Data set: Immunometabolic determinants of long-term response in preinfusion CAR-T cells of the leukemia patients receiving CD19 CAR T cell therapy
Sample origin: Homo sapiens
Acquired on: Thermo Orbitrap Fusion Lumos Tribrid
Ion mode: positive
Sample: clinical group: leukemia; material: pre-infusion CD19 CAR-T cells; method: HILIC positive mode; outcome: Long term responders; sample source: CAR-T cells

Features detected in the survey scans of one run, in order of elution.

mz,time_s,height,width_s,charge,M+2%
134.0712,80,7.4e5,7,-,-
200.0931,80,7.1e5,3,-,-
188.0931,80,5.4e5,13,-,-
189.1135,80,5.2e5,10,-,-
108.0556,80,5.1e5,6,-,-
229.1197,80,4.7e5,13,-,-
216.1243,80,4.6e5,12,-,-
173.0821,80,4.5e5,3,-,-
147.0666,80,3.6e5,3,-,-
135.0665,80,3.4e5,20,-,-
187.0978,80,3.4e5,3,-,-
241.1196,80,3.4e5,10,-,-
121.0761,80,3.1e5,12,-,-
177.0772,80,3.0e5,3,-,-
227.1040,80,2.9e5,14,-,-
159.0665,80,2.7e5,8,-,-
218.1036,80,2.6e5,7,-,-
146.0713,80,2.6e5,3,-,-
232.1192,80,1.7e5,14,-,-
250.9880,80,1.6e5,10,-,-
215.1289,80,1.6e5,8,-,-
132.0556,80,1.4e5,12,-,-
186.0773,80,1.3e5,8,-,-
191.0927,81,3.3e5,9,-,-
160.0869,81,2.8e5,7,-,-
97.0648,81,2.6e5,5,-,-
228.1244,81,2.4e5,13,-,-
164.0818,81,2.1e5,15,-,-
201.1134,81,2.0e5,12,-,-
199.0977,81,1.9e5,7,-,-
212.0929,81,1.9e5,6,-,-
135.0916,81,1.6e5,10,-,-
213.1132,81,1.6e5,8,-,-
240.1243,81,1.5e5,11,-,-
172.0870,81,1.3e5,3,-,-
178.0976,81,1.1e5,12,-,-
176.1183,81,1.0e5,6,-,-
124.0815,82,4.9e5,8,-,-
180.0962,82,1.1e5,6,-,-
112.0757,82,1.6e5,15,-,-
124.0587,83,9.5e5,12,-,-
178.1088,83,6.5e5,15,-,-
231.1354,83,3.6e5,13,-,-
256.1306,83,2.8e5,7,-,-
215.1039,83,2.8e5,12,-,-
230.1400,83,2.5e5,10,-,-
191.1291,83,2.5e5,13,-,-
140.1182,83,2.2e5,15,-,-
282.1463,83,2.0e5,15,-,-
257.1509,83,1.6e5,13,-,-
283.1413,83,1.5e5,9,-,-
251.1855,83,1.4e5,4,-,-
309.1570,83,1.4e5,5,-,-
164.1069,83,1.3e5,5,-,-
203.1290,83,1.2e5,5,-,-
194.9973,83,2.6e5,9,-,-
94.0651,84,2.4e5,50,-,-
169.0858,84,2.2e5,4,-,-
74.0988,84,2.1e5,9,-,-
180.1244,84,1.6e5,6,-,-
290.1600,84,1.6e5,15,-,-
111.0806,84,1.5e5,9,-,-
71.0603,84,1.5e5,11,-,-
353.3244,84,1.4e5,4,-,-
397.9633,84,1.4e5,4,-,-
192.0881,84,1.4e5,16,-,-
193.1223,84,1.3e5,25,-,-
354.3366,84,1.3e5,5,-,-
155.1065,84,1.2e5,4,-,-
208.9987,84,1.1e5,4,-,-
99.0440,84,1.0e5,5,-,-
113.1073,85,1.2e6,5,1,-
111.0916,85,1.2e6,61,-,-
165.1134,85,8.3e5,27,-,-
99.0916,85,6.8e5,26,-,-
176.0931,85,6.5e5,14,-,-
74.0983,85,4.2e5,5,-,-
97.0648,85,3.5e5,6,-,-
139.0978,85,3.0e5,18,-,-
219.1354,85,3.0e5,5,-,-
152.1182,85,2.1e5,26,-,-
96.0807,85,1.9e5,27,-,-
272.1619,85,1.7e5,12,-,-
194.1174,85,1.7e5,27,-,-
269.1510,85,1.5e5,6,-,-
169.1083,85,1.4e5,16,-,-
178.9863,85,1.4e5,8,-,-
194.1400,85,1.4e5,9,-,-
114.1025,85,1.4e5,13,-,-
196.1081,85,1.3e5,10,-,-
212.1281,85,1.3e5,8,-,-
174.1025,85,1.3e5,6,-,-
336.2018,85,1.2e5,13,-,-
150.0856,85,1.1e5,15,-,-
246.1349,85,1.1e5,9,-,-
105.0698,85,1.0e5,12,-,-
150.0662,85,2.0e5,27,-,-
98.9841,85,1.0e5,5,-,-
154.1226,86,1.8e5,15,-,-
175.0865,86,1.5e5,3,-,-
193.0065,86,1.3e5,4,-,-
125.0958,86,1.0e5,3,-,-
99.0682,87,2.1e5,7,-,-
239.1140,87,1.4e5,8,-,-
124.0777,87,1.3e5,12,-,-
124.0959,87,1.3e5,12,-,-
166.1086,87,1.2e5,18,-,-
125.0708,88,9.8e5,13,-,-
96.0682,89,8.7e5,4,-,-
165.0771,89,6.6e5,12,-,-
108.0682,89,2.1e5,15,-,-
88.0393,89,1.3e5,4,-,-
87.0804,89,1.2e5,2,-,-
166.0974,89,6.9e5,12,-,-
162.0900,89,3.2e5,7,-,-
98.0740,89,3.0e5,10,-,-
759.5718,90,1.5e5,24,-,-
124.0522,91,8.8e5,6,-,-
226.1803,91,8.5e5,8,-,-
144.0768,91,6.5e5,10,-,-
244.1909,91,6.4e5,7,-,-
732.5524,91,2.8e5,9,-,-
183.1017,91,1.6e5,13,-,-
80.0245,91,1.4e5,21,-,-
650.4386,91,1.4e5,5,-,-
198.1852,91,1.3e5,19,-,-
172.1331,91,1.1e5,4,-,-
394.1542,91,1.5e5,5,-,-
415.2114,91,1.4e5,13,-,-
318.1912,91,1.2e5,7,-,-
297.1571,91,1.1e5,13,-,-
275.0946,91,1.1e5,6,-,-
115.0501,92,6.9e5,22,-,-
80.0494,92,8.2e5,23,-,-
93.0214,92,6.4e5,115,-,-
127.0502,92,1.7e5,25,-,-
109.0647,92,1.5e5,12,-,-
216.1342,92,1.5e5,22,-,-
152.1012,92,1.1e5,16,-,-
139.1117,92,1.0e5,10,-,-
126.1025,93,1.0e6,6,-,-
119.0604,93,3.6e5,18,-,-
125.0839,93,8.1e5,3,-,-
124.0905,93,6.5e5,6,-,-
139.0745,93,5.9e5,2,-,-
112.0505,93,5.8e5,22,-,-
98.0475,93,4.6e5,3,-,-
164.1182,93,2.9e5,5,-,-
133.0760,93,2.3e5,5,-,-
111.0789,93,2.2e5,7,-,-
96.0637,93,2.0e5,18,-,-
93.0447,93,1.7e5,3,-,-
211.0973,93,1.6e5,5,-,-
213.1131,93,1.2e5,10,-,-
180.0769,93,1.2e5,3,-,-
227.1283,93,1.1e5,5,-,-
270.1458,94,2.4e5,7,-,-
227.1835,94,1.5e5,5,-,-
537.8789,94,1.4e5,10,-,-
218.0925,94,1.3e5,6,-,-
400.3421,94,1.2e5,6,-,-
182.1541,94,1.2e5,6,-,-
71.0604,94,1.1e5,9,-,-
703.5741,95,9.4e5,8,1,15
217.1196,95,6.8e5,28,-,-
288.2534,95,5.0e5,9,1,-
123.0616,95,3.7e5,3,-,-
179.1292,95,2.7e5,10,-,-
258.1463,95,2.2e5,19,-,-
255.1353,95,2.2e5,12,-,-
210.0091,95,2.1e5,25,-,-
102.0549,95,1.9e5,11,-,-
396.3470,95,1.7e5,23,-,-
169.0971,95,1.7e5,26,-,-
701.5582,95,1.5e5,8,-,-
180.1243,95,1.3e5,9,-,-
194.0925,95,1.2e5,11,-,-
283.1749,95,1.2e5,19,-,-
189.0772,95,1.1e5,10,-,-
233.1148,95,1.0e5,27,-,-
253.0205,95,6.8e5,4,1,-
123.0803,95,5.8e5,12,-,-
123.0498,95,3.6e5,3,-,-
228.2323,95,3.0e5,7,-,-
289.0071,95,2.1e5,4,-,-
211.9931,95,2.0e5,17,-,-
111.0806,95,2.0e5,3,-,-
230.1752,95,1.9e5,16,-,-
254.0179,95,1.7e5,4,-,-
113.0457,95,1.6e5,38,-,-
675.5428,95,1.4e5,6,-,-
336.2018,95,1.4e5,20,-,-
201.0878,95,1.2e5,6,-,-
119.0855,95,1.2e5,5,-,-
435.1794,95,1.2e5,3,-,-
274.1651,95,1.1e5,33,-,-
181.0972,95,1.1e5,6,-,-
124.0523,96,7.6e5,5,-,-
123.0592,96,3.2e5,10,-,-
227.1756,96,3.1e5,19,-,-
124.0757,96,2.5e5,13,-,-
74.0983,96,2.3e5,11,-,-
121.1013,96,2.2e5,9,-,-
336.3261,96,2.0e5,8,-,-
663.4533,96,1.8e5,9,-,-
208.9986,96,1.8e5,34,-,-
300.2019,96,1.3e5,10,-,-
339.2894,96,1.0e5,3,-,-
308.1858,96,1.1e5,8,-,-
174.0896,97,2.2e5,6,-,-
193.0065,97,1.9e5,6,-,-
137.0902,97,1.6e5,17,-,-
162.0774,97,1.1e5,8,-,-
230.1038,97,5.8e5,17,-,-
123.0505,97,3.6e5,8,-,-
288.0391,97,1.7e5,16,-,-
178.0724,97,1.3e5,17,-,-
154.0444,97,1.2e5,27,-,-
99.0746,98,1.0e6,3,-,-
121.0635,98,8.2e5,13,-,-
86.0837,98,5.7e5,2,-,-
124.0935,98,4.0e5,4,-,-
133.0634,98,1.3e5,9,-,-
125.0839,98,5.9e5,4,-,-
124.0921,98,5.9e5,8,-,-
124.0814,98,3.4e5,4,-,-
99.0682,98,2.4e5,5,-,-
94.0525,98,1.4e5,8,-,-
247.1304,98,1.4e5,46,-,-
256.2635,99,1.3e5,26,-,-
199.0975,99,1.1e5,8,-,-
182.0925,100,3.8e5,52,-,-
206.1036,100,3.2e5,15,-,-
139.0976,100,2.6e5,8,-,-
179.1292,100,2.1e5,3,-,-
244.1307,100,1.7e5,43,-,-
203.1291,100,1.5e5,24,-,-
194.1037,100,1.3e5,25,-,-
259.1302,100,1.3e5,15,-,-
267.1351,100,1.3e5,4,-,-
123.0605,101,3.9e5,8,-,-
212.1645,101,3.5e5,15,-,-
276.1958,101,1.9e5,25,-,-
354.3367,101,1.7e5,7,-,-
211.1329,101,1.2e5,25,-,-
391.2846,101,1.1e5,6,-,-
171.0763,101,1.0e5,17,-,-
115.0501,101,9.2e5,58,-,-
96.0556,102,1.2e6,7,-,-
137.0821,102,1.1e6,16,-,-
139.0742,102,8.0e5,2,-,-
72.0443,102,5.5e5,14,-,-
137.0951,102,5.5e5,2,-,-
183.0878,102,5.4e5,7,-,-
100.0393,102,4.7e5,7,-,-
149.0950,102,4.1e5,14,-,-
72.0682,102,3.8e5,3,-,-
142.0611,102,2.9e5,64,-,-
112.0631,102,2.6e5,10,-,-
79.0416,102,1.9e5,11,-,-
87.0804,102,1.8e5,28,-,-
106.0777,102,1.6e5,11,-,-
166.1087,102,1.3e5,9,-,-
394.1541,102,1.1e5,12,-,-
124.0524,103,9.0e5,9,-,-
97.0648,103,3.2e5,14,-,-
184.0732,103,1.8e5,16,-,-
397.9628,103,1.7e5,9,-,-
230.0040,103,1.5e5,29,-,-
284.1617,103,1.3e5,9,-,-
182.1541,103,1.1e5,8,-,-
650.4392,103,1.0e5,8,-,-
154.1226,103,1.2e5,27,-,-
139.1116,103,1.1e5,16,-,-
169.9661,103,1.1e5,8,-,-
239.1491,104,3.1e5,8,-,-
267.1590,104,1.6e5,12,-,-
127.0502,104,1.5e5,32,-,-
240.1240,104,1.4e5,15,-,-
182.0812,104,1.3e5,7,-,-
242.1396,104,1.2e5,42,-,-
198.1238,104,1.2e5,9,-,-
128.0818,104,6.7e5,43,-,-
701.5586,104,1.5e5,19,-,-
199.9992,104,1.5e5,22,-,-
139.0614,104,1.2e5,53,-,-
115.0865,105,1.1e6,11,-,-
152.1070,105,1.7e5,28,-,-
537.8792,105,1.1e5,8,-,-
126.1025,106,1.3e6,10,1,-
86.0838,106,8.1e5,5,-,-
98.0793,106,3.3e5,14,-,-
155.9742,107,7.9e5,3,-,-
197.0008,107,6.8e5,2,-,-
214.9876,107,4.2e5,4,-,-
200.2009,107,1.6e5,6,-,-
316.3210,107,1.5e5,23,-,-
189.1234,107,1.5e5,11,-,-
141.0910,107,1.2e5,15,-,-
227.1282,107,1.2e5,15,-,-
269.0997,107,1.9e5,12,-,-
260.1498,107,1.2e5,10,-,-
250.1438,107,1.1e5,4,-,-
137.0821,108,8.9e5,7,-,-
124.0902,108,4.9e5,3,-,-
165.9828,108,2.6e5,4,-,-
106.0651,108,1.1e5,19,-,-
113.1073,109,9.0e5,28,-,-
168.9825,109,1.9e5,27,-,-
218.0924,109,1.8e5,18,-,-
156.1383,109,1.7e5,27,-,-
109.0647,109,1.6e5,7,-,-
277.1911,109,1.6e5,24,-,-
300.2018,109,1.5e5,5,-,-
784.5824,109,1.4e5,8,-,-
759.5716,109,1.4e5,7,-,-
675.5433,109,1.1e5,8,-,-
283.1752,109,1.1e5,10,-,-
295.1416,109,1.1e5,8,-,-
304.1756,109,1.1e5,6,-,-
201.0696,109,1.0e5,6,-,-
126.1025,110,8.4e5,3,-,-
198.1489,110,3.9e5,11,-,-
152.0706,110,2.1e5,43,-,-
290.1055,110,1.5e5,40,-,-
113.0902,110,1.3e5,59,-,-
111.0806,110,1.3e5,5,-,-
227.2120,110,1.2e5,12,-,-
179.1067,110,2.0e5,11,-,-
181.1224,110,1.3e5,21,-,-
86.0838,111,6.8e5,3,-,-
197.0007,111,2.8e5,4,-,-
224.1282,111,1.1e5,5,-,-
84.0807,111,1.1e5,22,-,-
157.0607,111,1.1e5,8,-,-
76.0393,112,1.1e6,5,-,-
99.0746,112,9.9e5,7,-,-
96.0682,112,9.8e5,5,-,-
124.0820,112,4.6e5,4,-,-
82.0651,112,2.2e5,43,-,-
124.0955,112,1.4e5,4,-,-
106.0777,112,1.4e5,18,-,-
208.1193,113,2.2e5,18,-,-
185.0922,113,1.7e5,36,-,-
194.1401,113,1.5e5,5,-,-
180.1244,113,1.1e5,11,-,-
234.1350,113,1.1e5,21,-,-
152.1012,113,1.1e5,40,-,-
137.0821,114,1.1e6,5,-,-
124.0938,114,1.9e5,4,-,-
199.0977,114,1.5e5,5,-,-
174.1027,114,1.3e5,14,-,-
284.1618,114,1.2e5,9,-,-
126.0928,114,1.2e5,6,-,-
259.1302,114,1.1e5,11,-,-
175.0979,114,1.1e6,10,-,-
100.0631,114,8.6e5,5,-,-
200.0931,114,8.6e5,18,-,-
147.0666,114,4.4e5,4,-,-
214.1086,114,4.1e5,11,-,-
141.0852,114,2.6e5,16,-,-
180.0768,114,2.1e5,23,-,-
239.1040,114,1.8e5,23,-,-
162.0856,114,1.8e5,21,-,-
88.0393,114,1.1e5,17,-,-
162.0774,114,1.1e5,4,-,-
133.0632,114,1.1e5,7,-,-
90.0913,116,1.2e5,18,-,-
150.0855,116,1.1e5,9,-,-
141.0909,116,1.1e5,24,-,-
137.0821,117,9.0e5,2,-,-
81.0698,117,1.8e5,78,-,-
137.0457,117,1.3e5,18,-,-
250.1299,117,1.2e5,15,-,-
113.0597,117,1.1e5,42,-,-
126.0742,117,1.1e5,10,-,-
121.0635,118,1.0e6,5,-,-
135.0791,118,1.0e6,4,-,-
148.0870,118,9.9e5,10,-,-
108.0556,118,8.1e5,5,-,-
134.0712,118,8.0e5,11,-,-
120.0557,118,7.5e5,11,-,-
125.0839,118,6.7e5,9,-,-
166.0975,118,6.6e5,15,-,-
189.1136,118,6.5e5,11,-,-
139.0741,118,5.5e5,15,-,-
137.0949,118,5.4e5,6,-,-
114.0742,118,5.2e5,8,-,-
176.1058,118,5.1e5,6,-,-
135.0665,118,4.9e5,33,-,-
149.0949,118,4.3e5,6,-,-
173.0821,118,3.8e5,10,-,-
187.0978,118,3.5e5,22,-,-
159.0665,118,3.5e5,4,-,-
197.1033,118,3.4e5,6,-,-
72.0682,118,3.3e5,11,-,-
162.1025,118,3.3e5,5,-,-
160.0743,118,3.3e5,11,-,-
177.0772,118,3.2e5,10,-,-
108.0682,118,3.1e5,17,-,-
